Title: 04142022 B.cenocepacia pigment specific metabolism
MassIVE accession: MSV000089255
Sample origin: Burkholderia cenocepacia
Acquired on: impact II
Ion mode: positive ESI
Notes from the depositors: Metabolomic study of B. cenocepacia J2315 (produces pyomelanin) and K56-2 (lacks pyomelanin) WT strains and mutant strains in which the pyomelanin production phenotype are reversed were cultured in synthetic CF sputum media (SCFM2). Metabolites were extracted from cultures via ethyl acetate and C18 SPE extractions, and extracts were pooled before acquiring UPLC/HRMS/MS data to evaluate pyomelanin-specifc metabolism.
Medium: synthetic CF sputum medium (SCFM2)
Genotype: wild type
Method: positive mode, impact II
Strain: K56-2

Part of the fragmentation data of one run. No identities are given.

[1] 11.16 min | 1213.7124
{1213.7119, 100%}, {897.5434, 3%}, {896.5405, 5%}, {783.4568, 3%}, {617.3459, 4%}, {597.3743, 5%}, {498.3076, 4%}, {486.2506, 4%}, {484.2962, 3%}, {413.2583, 3%}, {399.2396, 5%}, {318.1825, 8%}, {300.1714, 9%}, {298.2129, 2%}, {286.1549, 3%}, {272.1775, 3%}, {159.0919, 6%}

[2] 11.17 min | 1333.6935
{1333.6909, 86%}, {1333.1876, 3%}, {1332.6892, 100%}

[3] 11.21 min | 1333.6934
{1334.1926, 1%}, {1333.6901, 84%}, {1333.1844, 2%}, {1332.6866, 100%}

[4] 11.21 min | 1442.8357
{1442.8323, 100%}, {1383.7935, 1%}, {1382.7819, 2%}, {1381.7809, 3%}, {1244.6964, 1%}, {1197.7057, 1%}, {1196.7001, 2%}, {1195.6998, 3%}, {1083.6211, 1%}, {1082.6162, 2%}, {959.5469, 1%}, {897.5366, 1%}, {896.5350, 3%}, {847.4671, 1%}, {846.4630, 2%}, {784.4588, 1%}, {783.4534, 2%}, {660.3870, 1%}, {599.3330, 1%}, {597.3758, 1%}, {585.3146, 1%}, {498.3091, 1%}, {486.2496, 1%}, {484.2894, 1%}, {300.1711, 1%}

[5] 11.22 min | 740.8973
{741.3931, 92%}, {740.8923, 100%}

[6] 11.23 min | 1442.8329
{1442.8322, 100%}, {1383.7842, 1%}, {1382.7838, 3%}, {1381.7791, 3%}, {1244.6970, 1%}, {1197.7081, 1%}, {1196.7015, 2%}, {1195.6995, 4%}, {1083.6176, 1%}, {1082.6169, 2%}, {959.5496, 1%}, {897.5423, 2%}, {896.5376, 3%}, {847.4672, 1%}, {846.4647, 2%}, {797.4710, 1%}, {784.4602, 1%}, {783.4548, 2%}, {698.3992, 1%}, {660.3868, 1%}, {599.3344, 1%}, {597.3760, 1%}, {585.3207, 1%}, {498.3069, 1%}, {486.2498, 1%}, {484.2912, 1%}

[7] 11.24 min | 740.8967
{741.3949, 82%}, {740.8926, 100%}

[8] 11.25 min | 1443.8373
{1443.8376, 100%}, {1383.7875, 1%}, {1382.7854, 3%}, {1381.7832, 3%}, {1197.7098, 1%}, {1196.7056, 3%}, {1195.7004, 4%}, {1084.6259, 1%}, {1083.6205, 2%}, {1082.6173, 2%}, {959.5533, 1%}, {898.5485, 1%}, {897.5432, 2%}, {896.5389, 3%}, {847.4708, 1%}, {846.4648, 2%}, {784.4577, 1%}, {783.4575, 2%}, {684.3885, 1%}, {660.3853, 1%}, {600.3350, 1%}, {599.3362, 2%}, {598.3796, 1%}, {597.3771, 1%}, {498.3078, 1%}, {486.2516, 1%}, {484.2962, 1%}, {300.1714, 1%}

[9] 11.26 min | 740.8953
{741.3939, 87%}, {740.8928, 100%}

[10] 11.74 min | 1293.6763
{1293.6770, 100%}, {1208.6494, 4%}

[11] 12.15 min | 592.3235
{592.3204, 100%}, {105.0701, 16%}

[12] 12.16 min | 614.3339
{614.3344, 100%}, {105.0701, 14%}, {89.0588, 4%}

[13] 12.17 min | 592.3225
{592.3207, 100%}, {105.0700, 14%}

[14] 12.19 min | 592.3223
{592.3209, 100%}, {105.0699, 17%}

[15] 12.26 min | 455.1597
{455.1594, 100%}, {135.0815, 6%}, {119.0856, 9%}, {107.0857, 5%}

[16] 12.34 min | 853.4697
{853.4695, 100%}, {419.1826, 4%}

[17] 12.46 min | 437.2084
{437.2080, 100%}, {353.1260, 6%}, {335.1146, 5%}, {308.1396, 7%}, {307.1384, 51%}, {298.1324, 24%}, {297.0652, 26%}, {279.1075, 15%}, {279.0545, 24%}, {271.0865, 9%}, {270.1007, 8%}, {265.0765, 7%}, {261.0432, 27%}, {253.0759, 7%}, {251.0739, 6%}, {241.0021, 6%}, {235.0659, 12%}, {222.9914, 14%}, {217.0539, 14%}, {204.9805, 14%}, {204.0176, 11%}, {195.0136, 23%}, {186.0077, 8%}, {177.0008, 7%}, {167.9967, 9%}, {149.0231, 8%}

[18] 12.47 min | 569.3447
{437.2067, 7%}, {302.1446, 16%}, {301.1408, 100%}, {292.1970, 8%}, {291.1930, 52%}

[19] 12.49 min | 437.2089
{437.2081, 100%}, {409.1793, 8%}, {353.1276, 7%}, {335.1180, 6%}, {308.1403, 6%}, {307.1385, 64%}, {298.1322, 29%}, {297.0643, 24%}, {280.0580, 4%}, {279.1069, 17%}, {279.0540, 29%}, {270.1030, 7%}, {265.0764, 7%}, {261.0435, 36%}, {253.0744, 14%}, {251.0752, 7%}, {247.0657, 4%}, {241.0042, 7%}, {235.0645, 12%}, {222.9917, 14%}, {217.0535, 13%}, {204.9812, 17%}, {204.0182, 11%}, {195.0127, 27%}, {186.0079, 9%}, {177.0023, 7%}, {167.9977, 10%}, {149.0228, 8%}

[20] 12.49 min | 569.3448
{437.7098, 5%}, {437.2074, 12%}, {302.1445, 17%}, {301.1415, 100%}, {292.1969, 8%}, {291.1929, 50%}

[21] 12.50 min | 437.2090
{437.2072, 100%}, {409.1836, 7%}, {353.1272, 8%}, {335.1156, 7%}, {315.0756, 6%}, {307.1378, 58%}, {298.1331, 24%}, {297.0644, 28%}, {279.1064, 20%}, {279.0540, 33%}, {270.1013, 8%}, {265.0734, 7%}, {261.0434, 37%}, {253.0755, 13%}, {251.0757, 9%}, {247.0633, 8%}, {241.0011, 8%}, {235.0635, 18%}, {222.9913, 19%}, {217.0533, 17%}, {204.9807, 25%}, {204.0177, 13%}, {195.0130, 26%}, {186.0076, 15%}, {177.0022, 16%}, {167.9966, 9%}, {160.9909, 6%}, {149.0234, 10%}

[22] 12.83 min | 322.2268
{322.2265, 100%}, {303.1835, 18%}, {285.1726, 13%}, {267.1642, 23%}, {217.1267, 29%}, {149.0125, 12%}, {131.0009, 45%}, {112.0286, 12%}

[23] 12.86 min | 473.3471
{473.3456, 100%}, {359.2103, 6%}, {323.2314, 3%}, {322.7279, 14%}, {322.2270, 37%}, {285.1753, 4%}, {267.1644, 5%}, {223.0492, 7%}, {217.1278, 8%}, {131.0018, 7%}, {112.0282, 11%}

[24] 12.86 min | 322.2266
{322.2261, 100%}, {303.1832, 20%}, {285.1726, 17%}, {267.1632, 22%}, {217.1274, 25%}, {149.0119, 12%}, {131.0019, 42%}, {112.0288, 13%}

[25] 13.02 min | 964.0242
{964.0244, 100%}, {962.5168, 5%}, {962.0209, 11%}, {961.5181, 19%}, {961.0158, 22%}, {960.5137, 19%}

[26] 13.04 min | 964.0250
{964.0240, 100%}, {962.5146, 4%}, {962.0200, 9%}, {961.5162, 20%}, {961.0147, 28%}, {960.5170, 12%}

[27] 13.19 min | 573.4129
{514.3845, 16%}, {513.3792, 50%}, {292.1487, 16%}, {291.1452, 100%}, {123.0666, 5%}

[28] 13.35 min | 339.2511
{339.2506, 100%}, {337.3157, 21%}, {281.2508, 6%}

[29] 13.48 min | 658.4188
{658.4182, 100%}, {343.2215, 6%}, {341.2588, 5%}, {340.2542, 40%}, {339.2503, 57%}

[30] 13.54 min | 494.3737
{494.3727, 43%}, {373.2263, 15%}, {337.2438, 13%}, {336.7440, 36%}, {336.2422, 100%}, {317.2022, 11%}, {299.1888, 11%}, {281.1795, 13%}, {233.1420, 5%}, {224.1360, 26%}, {223.0495, 25%}, {149.0122, 5%}, {131.0022, 17%}, {121.0333, 8%}, {112.0281, 27%}, {95.0852, 5%}
